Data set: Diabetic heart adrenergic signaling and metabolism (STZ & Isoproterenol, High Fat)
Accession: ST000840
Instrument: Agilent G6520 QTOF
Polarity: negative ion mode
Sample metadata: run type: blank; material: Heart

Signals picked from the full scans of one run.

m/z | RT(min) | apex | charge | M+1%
326.893 | 11.81 | 1.6e3 | - | -
456.818 | 11.83 | 2.7e3 | - | -
628.754 | 11.83 | 2.2e3 | - | -
370.824 | 11.83 | 1.7e3 | - | -
408.819 | 11.84 | 3.3e3 | - | -
262.932 | 11.86 | 2.7e3 | - | -
172.949 | 11.86 | 1.8e3 | - | -
466.779 | 11.88 | 1.8e3 | - | -
416.827 | 11.89 | 4.8e3 | - | -
368.831 | 11.89 | 3.9e3 | - | -
474.787 | 11.89 | 3.0e3 | - | -
428.780 | 11.91 | 1.8e3 | - | -
350.856 | 11.93 | 4.3e3 | - | -
472.790 | 11.93 | 1.4e3 | - | -
302.858 | 11.94 | 4.1e3 | - | -
149.037 | 11.96 | 2.6e3 | - | -
426.782 | 11.96 | 2.5e3 | - | -
490.767 | 11.96 | 1.8e3 | - | -
368.823 | 11.98 | 4.6e3 | - | -
532.745 | 11.98 | 2.0e3 | - | -
476.780 | 11.98 | 1.4e3 | - | -
426.785 | 11.99 | 2.8e3 | - | -
360.817 | 11.99 | 1.8e3 | - | -
596.719 | 11.99 | 1.5e3 | - | -
254.850 | 11.99 | 1.3e3 | - | -
322.817 | 12.01 | 1.6e3 | - | -
644.724 | 12.01 | 1.4e3 | - | -
370.822 | 12.03 | 1.8e3 | - | -
256.845 | 12.03 | 1.6e3 | - | -
238.884 | 12.04 | 2.3e3 | - | -
484.740 | 12.04 | 1.7e3 | - | -
344.941 | 12.04 | 1.4e3 | - | -
530.751 | 12.06 | 1.5e3 | - | -
578.751 | 12.06 | 1.4e3 | - | -
326.888 | 12.08 | 2.1e3 | - | -
378.780 | 12.08 | 1.7e3 | - | -
233.036 | 12.08 | 1.4e3 | - | -
156.993 | 12.09 | 2.6e3 | - | -
238.888 | 12.11 | 2.1e3 | - | -
490.761 | 12.13 | 2.1e3 | - | -
